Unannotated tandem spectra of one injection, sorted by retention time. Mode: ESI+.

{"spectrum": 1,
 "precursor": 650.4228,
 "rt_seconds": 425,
 "mz": [89.0254,133.0588,144.0514,166.0658,177.0908,237.0610,301.1999,534.9722,647.4697,648.1604,648.4689,650.4223],
 "height": [1,2,1,1,1,1,1,1,3,1,2,100]}

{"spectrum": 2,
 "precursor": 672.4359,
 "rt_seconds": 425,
 "mz": [73.0107,133.0597,147.0417,149.0192,167.0316,223.0450,239.0773,301.1994,355.0631,460.9498,461.9455,478.9576,534.9674,535.9685,536.9634,552.9786,669.2961,669.4665,670.2967,670.3778,670.4688,672.4355],
 "height": [3,4,4,7,9,3,3,5,4,5,4,4,41,18,11,4,6,5,5,5,4,100]}

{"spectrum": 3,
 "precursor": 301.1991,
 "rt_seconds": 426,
 "mz": [81.0360,89.0254,95.0531,96.0574,118.0627,121.0721,122.0757,131.0798,135.0886,227.0239,250.9680,258.2358,265.0031,267.0017,268.9812,276.2452,281.0374,283.0349,285.0165,286.0152,299.0469,301.1988],
 "height": [10,10,18,10,7,9,8,8,10,14,10,41,8,17,27,13,8,31,29,9,18,100]}

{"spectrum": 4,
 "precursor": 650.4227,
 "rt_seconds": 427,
 "mz": [301.1968,331.1657,349.1775,367.1870,521.2537,523.2589,534.9684,538.2556,539.2603,549.2407,565.2443,566.2448,567.2547,609.3054,611.2510,612.2527,635.2867,647.1615,647.4528,648.1630,648.4509,650.4226],
 "height": [5,3,3,3,4,3,4,14,7,5,9,5,4,4,16,3,3,2,5,5,4,100]}

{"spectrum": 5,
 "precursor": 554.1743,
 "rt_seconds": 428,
 "mz": [73.0109,207.0130,223.0456,224.0468,225.0256,226.0264,266.9845,281.0374,282.0379,284.9963,285.9970,286.9940,297.0695,299.0493,300.0498,301.0469,355.0605,356.0611,357.0587,359.0190,371.0923,372.0927],
 "height": [8,11,81,17,47,9,17,23,7,45,12,7,5,60,16,9,100,36,20,6,15,6]}

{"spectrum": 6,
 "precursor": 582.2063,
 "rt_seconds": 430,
 "mz": [147.0402,149.0197,167.0321,223.0458,225.0256,281.0373,282.0385,284.9968,299.0492,300.0498,301.0481,344.9656,355.0607,356.0612,359.0190,415.0290,416.0301,476.2181,521.2513,549.2473,550.2513,551.2565],
 "height": [13,27,25,24,13,29,13,11,85,34,17,19,34,11,12,15,10,13,10,100,48,12]}

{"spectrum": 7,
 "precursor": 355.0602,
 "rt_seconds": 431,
 "mz": [73.0105,91.0239,250.9517,266.9843,267.9850,268.9650,269.9648,270.9617,284.9963,285.9966,286.9937,303.0078,304.0081,355.0601],
 "height": [27,8,6,52,10,34,7,4,100,21,14,9,2,9]}

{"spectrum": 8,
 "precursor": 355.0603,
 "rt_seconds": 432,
 "mz": [73.0105,91.0238,250.9505,251.9541,266.9841,267.9855,268.9651,269.9646,270.9612,284.9964,285.9961,286.9953,303.0075,304.0081,355.0610],
 "height": [23,8,5,2,40,10,31,8,3,100,21,15,8,3,8]}

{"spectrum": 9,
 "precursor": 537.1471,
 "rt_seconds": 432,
 "mz": [73.0106,207.0130,223.0455,224.0465,225.0254,226.0256,266.9845,267.9846,281.0375,284.9961,285.9967,286.9938,299.0493,300.0500,301.0471,303.0080,355.0602,356.0609,357.0584,359.0188,371.0923,535.2681],
 "height": [13,11,53,11,41,8,29,7,20,67,17,9,51,14,7,7,100,34,20,5,15,29]}

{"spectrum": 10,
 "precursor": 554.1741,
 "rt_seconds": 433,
 "mz": [73.0106,207.0132,223.0457,224.0465,225.0255,226.0253,266.9846,281.0371,282.0387,284.9965,285.9965,286.9942,297.0699,299.0491,300.0496,301.0466,355.0606,356.0609,357.0592,359.0188,371.0920,372.0925],
 "height": [7,12,87,16,49,9,18,25,7,47,13,7,6,67,18,9,100,37,21,6,16,6]}

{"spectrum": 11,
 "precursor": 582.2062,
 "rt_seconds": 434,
 "mz": [149.0195,223.0459,225.0252,281.0364,284.9963,299.0484,300.0501,301.0488,355.0605,356.0582,476.2157,477.2224,521.2547,522.2560,537.2841,548.2386,549.2477,550.2547,551.2578,553.2778,579.2585,580.2614],
 "height": [21,31,13,21,14,54,23,12,51,17,16,13,25,13,15,27,100,72,26,25,97,54]}

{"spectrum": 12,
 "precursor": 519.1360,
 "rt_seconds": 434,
 "mz": [73.0110,147.0395,149.0194,150.0208,167.0322,221.0656,223.0458,225.0259,239.0781,281.0372,282.0387,283.0221,299.0495,300.0500,301.0467,326.9550,341.0067,344.9661,345.9669,346.9637,359.0194,415.0311],
 "height": [5,16,31,4,30,6,6,11,8,37,9,9,100,28,12,9,4,23,7,5,10,9]}

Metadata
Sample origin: Rivulariaceae (cyanobacteria)
Mass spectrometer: maXis
Method: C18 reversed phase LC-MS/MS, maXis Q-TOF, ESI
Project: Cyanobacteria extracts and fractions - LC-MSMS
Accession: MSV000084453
